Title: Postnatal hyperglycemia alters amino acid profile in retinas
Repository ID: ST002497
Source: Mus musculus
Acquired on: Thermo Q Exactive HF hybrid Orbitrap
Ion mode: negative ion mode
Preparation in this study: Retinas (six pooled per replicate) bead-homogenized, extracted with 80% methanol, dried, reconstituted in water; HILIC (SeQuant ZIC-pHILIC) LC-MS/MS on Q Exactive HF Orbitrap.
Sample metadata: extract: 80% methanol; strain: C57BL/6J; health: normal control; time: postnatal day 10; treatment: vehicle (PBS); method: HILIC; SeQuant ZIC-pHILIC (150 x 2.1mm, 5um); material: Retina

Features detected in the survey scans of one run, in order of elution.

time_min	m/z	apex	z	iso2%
20.52	106.040	6.5e4	-	-
20.52	92.024	3.1e4	-	-
20.52	107.035	1.7e4	-	-
20.52	91.039	1.7e4	-	-
20.59	280.873	1.3e4	-	-
20.64	187.119	7.0e4	1	-
20.73	91.039	2.0e4	-	-
20.78	94.996	2.6e4	-	-
20.80	264.908	3.3e4	-	-
20.82	194.939	2.3e4	-	-
20.89	94.996	2.5e4	-	-
20.96	236.921	1.3e4	-	-
20.96	96.987	1.2e4	-	-
20.98	106.040	3.4e4	-	-
20.98	91.039	2.1e4	-	-
20.98	91.005	1.7e4	-	-
20.98	156.954	1.5e4	-	-
21.01	94.997	1.8e4	-	-
21.10	74.993	2.0e4	-	-
21.12	156.954	1.5e4	-	-
21.15	154.946	6.7e4	-	-
21.15	134.972	3.6e4	-	-
21.31	93.018	4.4e4	-	-
21.33	94.962	2.5e4	-	-
21.33	140.964	1.7e4	-	-
21.33	91.005	1.7e4	-	-
21.38	96.987	1.2e4	-	-
21.42	93.018	4.3e4	-	-
21.42	94.996	2.4e4	-	-
21.47	92.024	2.7e4	-	-
21.54	96.976	7.6e4	-	-
21.58	91.039	2.0e4	-	-
21.61	194.939	2.4e4	-	-
21.65	222.914	8.1e4	-	-
21.65	235.904	1.2e4	-	-
21.72	224.906	3.3e4	-	-
21.72	406.902	2.8e4	-	-
21.72	94.963	2.6e4	-	-
21.74	346.845	1.2e4	-	-
21.79	94.963	2.3e4	-	-
